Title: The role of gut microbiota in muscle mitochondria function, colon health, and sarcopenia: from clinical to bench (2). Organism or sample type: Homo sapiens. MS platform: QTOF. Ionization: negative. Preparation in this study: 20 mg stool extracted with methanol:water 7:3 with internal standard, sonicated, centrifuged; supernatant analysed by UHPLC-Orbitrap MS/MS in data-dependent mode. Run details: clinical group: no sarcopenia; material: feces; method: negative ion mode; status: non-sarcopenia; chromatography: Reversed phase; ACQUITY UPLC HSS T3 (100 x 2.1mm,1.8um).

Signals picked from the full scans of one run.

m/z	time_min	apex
393.276	6.80	5.3e2
222.831	6.80	4.6e2
257.175	6.81	3.3e2
166.865	6.81	2.9e2
364.937	6.81	2.3e2
197.931	6.82	2.5e2
182.930	6.84	4.5e2
199.902	6.84	3.9e2
240.924	6.84	3.0e2
218.006	6.84	2.9e2
167.107	6.84	3.4e2
189.861	6.85	3.3e2
227.129	6.86	4.8e2
847.496	6.87	1.0e3
467.277	6.87	3.6e2
520.326	6.88	7.7e2
503.266	6.88	6.0e2
835.530	6.89	5.3e2
879.526	6.89	5.3e2
534.140	6.89	5.2e2
568.241	6.89	3.5e2
566.106	6.89	3.5e2
508.226	6.89	3.3e2
555.239	6.89	3.1e2
532.143	6.89	7.5e2
571.217	6.89	6.5e2
572.115	6.89	6.5e2
521.271	6.89	5.3e2
799.571	6.89	5.1e2
589.189	6.89	4.3e2
527.228	6.90	9.7e2
489.282	6.90	9.5e2
369.174	6.90	8.5e2
916.507	6.90	5.1e2
565.269	6.90	4.2e2
293.175	6.90	4.0e2
115.921	6.90	2.7e2
335.186	6.91	7.2e2
437.196	6.92	5.4e2
270.974	6.92	3.2e2
157.088	6.92	2.8e2
479.300	6.94	3.2e2
185.118	6.95	2.9e2
199.902	6.96	5.2e2
206.975	6.96	3.8e2
182.930	6.96	3.5e2
220.845	6.96	3.3e2
368.189	6.96	3.0e2
465.320	6.97	4.8e2
166.865	6.98	3.4e2
218.006	6.98	3.0e2
260.946	6.98	2.9e2
981.014	6.98	2.8e2
169.159	6.99	2.7e2
346.204	6.99	4.3e2
285.207	6.99	4.0e2
143.108	7.00	8.0e2
203.832	7.01	3.5e2
493.223	7.02	1.0e3
556.218	7.02	7.6e2
410.230	7.02	4.1e2
155.144	7.04	9.8e2
257.175	7.04	7.1e2
405.263	7.04	4.2e2
182.930	7.06	2.8e2
473.286	7.07	5.3e2
498.288	7.07	4.4e2
449.243	7.08	4.8e2
552.125	7.08	4.7e2
487.272	7.08	4.5e2
554.122	7.08	3.5e2
157.090	7.08	2.9e2
364.937	7.09	3.4e2
100.926	7.09	3.2e2
135.896	7.09	2.9e2
467.276	7.11	3.1e2
270.252	7.12	3.5e2
101.002	7.12	3.4e2
192.958	7.13	1.0e3
511.362	7.14	5.7e2
448.305	7.15	6.4e2
652.296	7.16	3.8e2
531.258	7.16	3.7e2
627.293	7.17	1.0e3
356.171	7.17	6.1e2
613.298	7.17	5.3e2
221.155	7.17	3.0e2
153.868	7.18	9.5e2
155.865	7.18	6.0e2
115.921	7.18	3.0e2
172.884	7.19	5.7e2
189.861	7.19	3.1e2
218.005	7.19	2.9e2
281.247	7.19	2.3e2
197.962	7.20	3.0e2
223.134	7.21	5.0e2
110.984	7.21	4.0e2
552.107	7.22	5.1e2
135.895	7.22	3.0e2
550.109	7.23	7.0e2
